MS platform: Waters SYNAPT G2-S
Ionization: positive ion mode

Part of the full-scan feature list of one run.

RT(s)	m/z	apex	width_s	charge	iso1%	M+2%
597	301.0753	7.0e2	34	-	-	-
601	695.4602	1.4e3	12	-	-	-
601	714.4612	1.0e3	12	-	-	-
606	768.0465	1.2e3	20	-	-	-
606	706.5357	1.2e3	15	-	-	-
606	800.5211	7.3e2	53	-	-	-
609	760.0277	8.7e2	15	-	-	-
609	759.8927	4.0e2	20	3	189	-
613	763.5059	8.5e2	20	-	-	-
613	820.5005	8.0e2	29	-	-	-
613	759.9691	4.7e2	24	-	-	-
613	759.2406	3.8e2	40	-	-	-
613	815.6874	3.7e2	29	-	-	-
613	760.2755	3.6e2	17	-	-	-
617	836.5930	9.3e2	37	-	-	-
617	758.5007	7.1e2	29	-	-	-
617	815.6367	6.6e2	44	-	-	-
617	797.4738	4.5e2	21	-	-	-
617	810.4814	3.3e2	29	-	-	-
621	811.5225	8.3e2	48	-	-	-
621	759.9883	7.3e2	25	-	-	-
621	826.4976	6.2e2	25	-	-	-
626	770.5600	1.5e3	40	-	-	-
626	794.5277	1.4e3	28	-	-	-
626	791.5520	1.1e3	24	-	-	-
626	847.5507	1.0e3	33	-	-	-
626	744.5625	9.4e2	33	-	-	-
626	744.5411	7.9e2	37	-	-	-
626	759.6382	7.5e2	33	-	-	-
626	789.0303	7.3e2	32	-	-	-
626	802.5422	6.5e2	32	-	-	-
626	760.0412	4.8e2	32	-	-	-
626	762.4855	4.5e2	32	-	-	-
626	790.6271	3.6e2	29	-	-	-
629	339.2879	8.6e2	15	-	-	-
634	829.5498	1.1e3	15	-	-	-
634	832.5875	9.5e2	53	1	49	-
634	335.1249	6.7e2	133	-	-	-
634	671.5685	6.4e2	73	-	-	-
634	687.5450	6.2e2	12	-	-	-
634	755.5409	6.0e2	37	-	-	-
634	818.5137	3.6e2	25	-	-	-
638	810.5197	1.3e3	32	-	-	-
638	797.5767	7.2e2	20	-	-	-
638	703.5709	5.9e2	37	-	-	-
638	743.5771	5.0e2	25	-	-	-
638	230.1435	5.0e2	49	-	-	-
638	794.4998	4.7e2	50	-	-	-
638	192.1379	3.8e2	23	-	-	-
641	783.5749	1.6e3	45	-	-	-
641	111.0921	9.3e2	165	-	-	-
641	774.5246	7.7e2	25	-	-	-
641	315.1769	5.9e2	73	-	-	-
641	104.1072	4.6e2	25	-	-	-
646	664.5863	8.0e2	12	-	-	-
646	797.5912	7.8e2	80	-	-	-
646	150.1029	6.0e2	126	-	-	-
646	796.5966	5.7e2	35	-	-	-
646	261.1317	4.4e2	129	-	-	-
649	798.5160	1.4e3	45	-	-	-
649	818.5648	1.1e3	28	-	-	-
649	365.1357	8.9e2	141	-	-	-
649	799.5386	6.7e2	45	-	-	-
649	151.1232	5.2e2	141	-	-	-
649	812.5544	4.6e2	16	-	-	-
649	337.1050	3.4e2	23	-	-	-
654	741.5135	1.1e3	28	-	-	-
654	825.5504	1.0e3	45	-	-	-
654	839.5733	9.9e2	36	-	-	-
654	816.5854	9.9e2	37	-	-	-
654	633.4733	8.3e2	32	-	-	-
658	125.1078	1.3e3	206	-	-	-
658	741.5008	1.0e3	20	-	-	-
658	824.5222	8.7e2	45	-	-	-
658	794.6008	8.1e2	45	1	66	-
658	743.5698	5.0e2	32	-	-	-
658	668.5997	4.5e2	16	-	-	-
662	823.5569	1.0e3	45	-	-	-
662	808.5880	7.4e2	20	-	-	-
662	768.5920	4.9e2	36	-	-	-
662	768.5791	4.7e2	25	-	-	-
662	810.5350	4.6e2	28	-	-	-
666	837.5413	1.6e3	20	-	-	-
666	715.4889	1.6e3	20	-	-	-
666	699.5154	1.3e3	15	-	-	-
666	605.3979	1.2e3	37	-	-	-
666	804.4965	1.1e3	25	-	-	-
666	825.5303	8.0e2	20	-	-	-
666	797.5454	7.6e2	33	-	-	-
666	834.5202	6.3e2	65	-	-	-
666	836.5113	4.6e2	45	-	-	-
669	822.5297	1.4e3	40	-	-	-
669	806.4997	1.1e3	24	-	-	-
669	740.5256	8.2e2	49	-	-	-
669	845.5475	4.5e2	76	-	-	-
669	136.0872	3.9e2	57	-	-	-
674	756.5521	9.9e2	25	1	52	-
674	175.1328	3.2e2	48	-	-	-
678	659.3958	1.6e3	28	-	-	-
678	123.0920	1.4e3	220	-	-	-
678	638.2128	1.1e3	25	-	-	-
678	750.6202	8.6e2	16	-	-	-
678	774.5579	8.6e2	33	-	-	-
678	230.1421	7.2e2	33	-	-	-
682	317.1205	1.5e3	136	-	-	-
682	768.5571	6.8e2	28	-	-	-
682	816.5621	6.3e2	48	-	-	-
682	331.2098	4.3e2	33	-	-	-
682	128.1436	4.1e2	23	-	-	-
682	399.2499	3.2e2	60	-	-	-
682	814.5720	2.5e2	33	-	-	-
686	643.5298	1.0e3	56	-	-	-
686	835.6118	9.5e2	28	-	-	-
686	725.6035	8.0e2	23	-	-	-
686	790.5280	7.0e2	32	-	-	-
686	243.1204	6.5e2	72	-	-	-
686	301.1399	4.5e2	63	-	-	-
686	769.5932	4.1e2	15	-	-	-
686	721.4755	3.6e2	40	-	-	-
686	180.1126	3.3e2	41	-	-	-
686	290.0747	3.2e2	56	-	-	-
686	337.1058	2.6e2	28	-	-	-
691	743.5301	5.7e2	88	-	-	-
691	696.5749	5.2e2	61	-	-	-
691	104.1075	3.2e2	48	-	-	-
691	763.5034	3.1e2	101	-	-	-
691	848.5736	2.4e2	28	-	-	-
694	273.0946	9.8e2	128	-	-	-
694	659.3883	9.3e2	15	-	-	-
694	689.5194	7.3e2	45	-	-	-
694	666.4933	7.0e2	40	-	-	-
694	809.5718	6.9e2	36	-	-	-
694	820.5532	3.8e2	40	-	-	-
694	800.6206	2.5e2	23	-	-	-
697	613.4783	1.6e3	12	-	-	-
697	179.0641	1.5e3	203	-	-	-
697	822.5603	1.4e3	61	-	-	-
697	469.3864	8.3e2	20	-	-	-
697	137.1079	7.6e2	121	-	-	-
697	520.3530	6.4e2	108	-	-	-
697	201.0736	5.7e2	93	-	-	-
697	176.1180	4.9e2	28	-	-	-
697	157.0840	4.0e2	76	-	-	-
697	178.1236	4.0e2	28	-	-	-
697	679.4440	3.0e2	28	-	-	-
697	429.2421	3.0e2	33	-	-	-
697	285.2034	2.4e2	32	-	-	-
697	768.4642	2.3e2	32	-	-	-
697	795.5747	2.3e2	35	-	-	-
702	830.5249	1.1e3	28	-	-	-
702	332.3298	4.4e2	108	-	-	-
702	133.0768	3.4e2	93	-	-	-
702	335.1282	3.4e2	36	-	-	-
702	255.1216	3.0e2	32	-	-	-
702	118.0657	2.5e2	16	-	-	-
706	763.5144	1.5e3	16	-	-	-
706	845.5081	1.2e3	23	1	22	-
706	560.5011	4.1e2	16	-	-	-
706	836.5475	3.5e2	23	-	-	-
710	772.5802	1.1e3	44	1	54	-
710	816.4922	8.4e2	48	-	-	-
710	746.5670	8.3e2	32	-	-	-
710	823.5680	6.3e2	44	-	-	-
710	792.4847	5.3e2	28	1	78	-
710	816.5763	4.5e2	53	-	-	-
710	783.4370	3.9e2	35	-	-	-
710	727.5452	3.7e2	25	-	-	-
710	770.5554	3.0e2	40	-	-	-
710	599.4972	2.1e2	41	-	-	-
714	793.4807	1.1e3	25	-	-	-
714	772.5894	8.3e2	28	1	69	-
714	792.5578	8.2e2	25	-	-	-
714	777.5232	6.0e2	69	-	-	-
714	794.5842	4.7e2	36	-	-	-
714	218.1074	3.6e2	68	-	-	-
714	846.5587	3.2e2	36	-	-	-
719	174.1281	1.1e3	144	-	-	-
719	798.5619	7.9e2	28	-	-	-
719	271.1517	6.9e2	158	-	-	-
719	796.5659	6.4e2	23	-	-	-
719	762.5162	5.5e2	44	-	-	-
719	746.5763	4.9e2	56	-	-	-
719	792.5328	3.8e2	28	-	-	-
722	818.5892	1.0e3	20	-	-	-
722	158.0968	8.7e2	76	-	-	-
722	766.5423	7.6e2	48	-	-	-
722	834.5717	6.0e2	23	-	-	-
722	130.0653	5.5e2	113	-	-	-
722	333.0950	4.9e2	101	-	-	-
722	747.5676	4.8e2	32	-	-	-
722	220.1123	4.7e2	40	-	-	-
722	837.6275	4.1e2	28	-	-	-
722	810.5417	3.8e2	36	-	-	-
722	767.4680	3.5e2	28	-	-	-
722	139.0868	3.1e2	68	-	-	-
722	805.5071	2.0e2	36	-	-	-
726	796.5458	7.6e2	76	-	-	-
726	842.5920	4.7e2	23	-	-	-
726	842.5734	4.0e2	36	-	-	-
726	812.6743	3.5e2	16	-	-	-
726	190.1348	3.1e2	73	-	-	-
726	826.5963	3.0e2	20	-	-	-
726	739.4951	2.6e2	28	-	-	-
726	194.1296	2.5e2	20	-	-	-
730	785.5888	6.8e2	33	-	-	-
730	738.6224	6.5e2	16	-	-	-
730	245.0994	5.9e2	116	-	-	-
730	233.0786	5.9e2	136	-	-	-
730	835.6594	4.3e2	64	-	-	-
730	303.1040	4.2e2	48	-	-	-
730	167.1172	4.1e2	28	-	-	-
730	179.1182	3.5e2	48	-	-	-
730	120.1023	3.5e2	76	-	-	-
730	230.2469	3.4e2	25	-	-	-
730	301.1412	3.2e2	28	-	-	-
730	764.6357	3.1e2	28	-	-	-
730	195.1235	2.4e2	28	-	-	-
730	229.1074	2.3e2	28	-	-	-
734	731.5193	1.0e3	25	1	25	-
734	138.1029	9.6e2	141	-	-	-
734	776.5167	8.4e2	64	-	-	-
734	187.1260	6.6e2	121	-	-	-
734	164.1187	6.2e2	33	-	-	-
734	843.5213	5.6e2	25	-	-	-
734	715.5458	5.0e2	32	-	-	-
734	789.6017	4.1e2	16	-	-	-
734	245.1370	3.9e2	56	-	-	-
734	337.1025	3.5e2	56	-	-	-
734	808.5004	3.1e2	33	-	-	-
734	114.0912	3.1e2	64	-	-	-
734	715.4940	3.1e2	36	-	-	-
734	147.0924	2.9e2	73	-	-	-
734	769.5862	2.8e2	23	-	-	-
734	102.0917	2.5e2	28	-	-	-
734	151.0873	2.4e2	40	-	-	-
734	786.5621	2.0e2	36	-	-	-
738	273.1671	1.3e3	149	-	-	-
738	711.5441	8.7e2	56	1	62	-
738	689.4723	7.8e2	25	-	-	-
738	824.5714	6.4e2	61	-	-	-
738	136.0872	5.8e2	60	-	-	-
738	201.0740	5.0e2	33	-	-	-
738	789.5165	4.6e2	80	-	-	-
738	774.5107	4.0e2	33	-	-	-
738	165.1026	3.5e2	48	-	-	-
738	255.1197	3.4e2	40	-	-	-
738	697.5767	2.9e2	25	-	-	-
738	241.1769	2.5e2	36	-	-	-
738	168.1128	2.5e2	28	-	-	-
738	824.5312	2.3e2	44	-	-	-
742	818.5736	9.6e2	32	-	-	-
742	717.4984	6.5e2	61	-	-	-
742	150.1034	6.4e2	41	-	-	-
742	236.1686	6.0e2	20	-	-	-
742	243.1197	5.3e2	25	-	-	-
742	215.0892	4.8e2	104	-	-	-
742	289.1250	4.4e2	80	-	-	-
742	351.0982	4.0e2	25	-	-	-
742	227.1265	3.3e2	48	-	-	-
742	804.4971	3.1e2	60	-	-	-
742	178.0977	2.9e2	36	-	-	-
742	441.2968	2.4e2	25	-	-	-
742	359.2012	2.0e2	20	-	-	-
747	269.2275	6.3e2	32	-	-	-
747	695.5718	5.9e2	48	-	-	-
747	149.0820	5.4e2	28	-	-	-
747	800.5769	5.4e2	69	-	-	-
747	746.5560	4.2e2	68	-	-	-
747	757.5321	4.2e2	20	-	-	-
747	742.5281	4.1e2	64	-	-	-
747	813.6046	3.8e2	33	-	-	-
747	806.5168	3.4e2	25	-	-	-
747	846.7427	2.9e2	48	-	-	-
747	716.5223	2.7e2	33	-	-	-
747	769.5668	2.7e2	32	-	-	-
747	313.2341	2.7e2	32	-	-	-
747	262.1820	2.2e2	28	-	-	-
747	204.1262	1.9e2	33	-	-	-
747	214.1114	1.6e2	28	-	-	-
750	814.5302	1.2e3	28	-	-	-
750	784.4964	6.7e2	23	-	-	-
750	108.0812	5.6e2	96	-	-	-
750	180.1143	5.1e2	23	-	-	-
750	280.0966	5.1e2	136	-	-	-
750	152.1185	5.1e2	149	-	-	-
750	816.5833	4.0e2	23	-	-	-
750	792.4932	3.9e2	48	-	-	-
750	161.1069	3.7e2	73	-	-	-
750	375.2079	3.5e2	35	-	-	-
750	745.5534	2.1e2	48	-	-	-
754	711.5493	9.2e2	28	-	-	-
754	740.5088	8.6e2	15	-	-	-
754	815.5481	7.8e2	48	-	-	-
754	743.4537	7.7e2	28	1	74	-
754	819.5658	4.7e2	56	-	-	-
754	331.2092	4.6e2	41	-	-	-
754	178.1340	4.6e2	28	-	-	-
754	789.5320	4.5e2	84	-	-	-
754	799.5650	4.3e2	68	-	-	-
754	812.5130	4.2e2	89	1	69	-
754	175.1320	3.1e2	40	-	-	-
754	166.1342	2.6e2	23	-	-	-
754	373.2193	2.1e2	28	-	-	-
758	759.4353	8.7e2	16	-	-	-
758	743.4652	8.1e2	28	-	-	-
758	719.4563	6.9e2	40	-	-	-
758	835.6722	4.0e2	45	1	71	-
758	632.6324	3.4e2	28	-	-	-
762	103.0763	2.2e2	36	-	-	-
767	769.5519	1.1e3	43	-	-	-
767	269.2253	6.6e2	49	-	-	-
767	841.5723	6.4e2	36	-	-	-
767	813.6264	3.5e2	33	-	-	-
767	806.6431	3.5e2	28	-	-	-
767	754.5166	3.3e2	32	-	-	-
767	829.4993	3.2e2	40	-	-	-
767	808.2046	2.7e2	25	-	-	-
770	796.5063	1.3e3	33	-	-	-
770	759.5512	5.8e2	23	-	-	-
770	773.5704	4.8e2	36	-	-	-
770	808.2542	3.4e2	20	-	-	-
770	800.5872	2.5e2	23	-	-	-
775	841.5563	1.5e3	48	-	-	-
775	824.5420	9.7e2	36	-	-	-
775	836.5174	4.9e2	52	-	-	-
775	814.6827	3.8e2	20	-	-	-
775	807.6391	3.1e2	33	-	-	-
775	806.4845	2.8e2	35	-	-	-
775	848.5884	2.4e2	28	-	-	-
775	844.4676	2.3e2	15	-	-	-
775	575.5034	1.9e2	20	-	-	-
778	792.5613	1.1e3	25	-	-	-
778	786.4620	5.4e2	40	-	-	-
778	816.0513	4.7e2	23	-	-	-
782	800.5338	1.2e3	20	-	-	-
782	795.5820	3.7e2	28	-	-	-
787	813.6715	5.9e2	23	-	-	-
787	354.2858	2.9e2	20	-	-	-
790	825.5669	7.5e2	28	-	-	-
790	848.5696	6.0e2	28	-	-	-
790	750.6782	4.6e2	20	-	-	-
795	165.1140	1.4e3	17	-	-	-
795	100.1122	1.2e3	17	-	-	-
795	171.1000	9.0e2	41	-	-	-
795	139.1231	7.6e2	21	-	-	-
795	723.4821	7.3e2	20	-	-	-
798	194.1179	1.4e3	29	-	-	-
798	122.0966	1.3e3	21	-	-	-
798	261.1099	1.2e3	17	-	-	-
798	375.2132	1.2e3	17	-	-	-
798	361.1457	1.1e3	17	-	-	-
798	167.1546	1.0e3	17	-	-	-
798	213.1462	9.3e2	21	-	-	-
798	213.1109	8.3e2	17	-	-	-
798	166.0976	6.8e2	17	-	-	-
803	785.5911	1.2e3	25	-	-	-
811	133.0641	1.5e3	29	-	-	-
811	369.3512	1.1e3	33	-	-	-
811	761.4378	1.0e3	29	-	-	-
811	544.2631	8.5e2	26	-	-	-
816	258.8625	9.7e2	33	-	-	-
819	243.8838	1.0e3	25	-	-	-
819	270.8875	4.7e2	40	-	-	-
824	273.8558	1.0e3	17	-	-	-
824	239.8893	9.3e2	17	-	-	-
824	212.8829	8.7e2	17	-	-	-
824	229.8609	6.9e2	25	-	-	-
824	240.8899	6.7e2	20	-	-	-
824	225.9113	5.2e2	17	-	-	-
828	201.8640	7.1e2	20	-	-	-
828	363.7889	6.3e2	41	-	-	-
828	220.1144	4.9e2	23	-	-	-
828	104.9582	4.8e2	33	-	-	-
832	135.9924	1.6e3	52	-	-	-
832	408.7865	1.2e3	23	-	-	-
832	136.4626	9.3e2	37	-	-	-
832	402.8078	5.2e2	32	-	-	-
832	127.4576	4.6e2	28	-	-	-
832	347.8167	4.4e2	40	-	-	-
832	323.8327	3.8e2	53	-	-	-
832	128.9515	3.7e2	40	-	-	-
832	336.8602	3.4e2	60	-	-	-
832	130.0083	3.1e2	43	-	-	-
832	413.7529	2.7e2	36	-	-	-
836	242.8851	1.1e3	37	-	-	-
836	173.8698	1.0e3	40	-	-	-
836	453.7840	9.4e2	53	-	-	-
836	237.9379	8.8e2	37	-	-	-
836	128.9713	8.4e2	43	-	-	-
836	131.9694	7.4e2	23	-	-	-
836	261.8571	4.7e2	28	-	-	-
836	318.7912	3.7e2	52	-	-	-
836	276.3558	3.6e2	45	-	-	-
836	189.8648	3.5e2	40	-	-	-
836	231.9597	3.3e2	40	-	-	-
836	140.9716	3.1e2	51	-	-	-
836	443.7289	2.4e2	33	-	-	-
839	149.9576	9.0e2	28	-	-	-
839	210.4082	8.8e2	40	-	-	-
839	248.3597	6.1e2	32	-	-	-
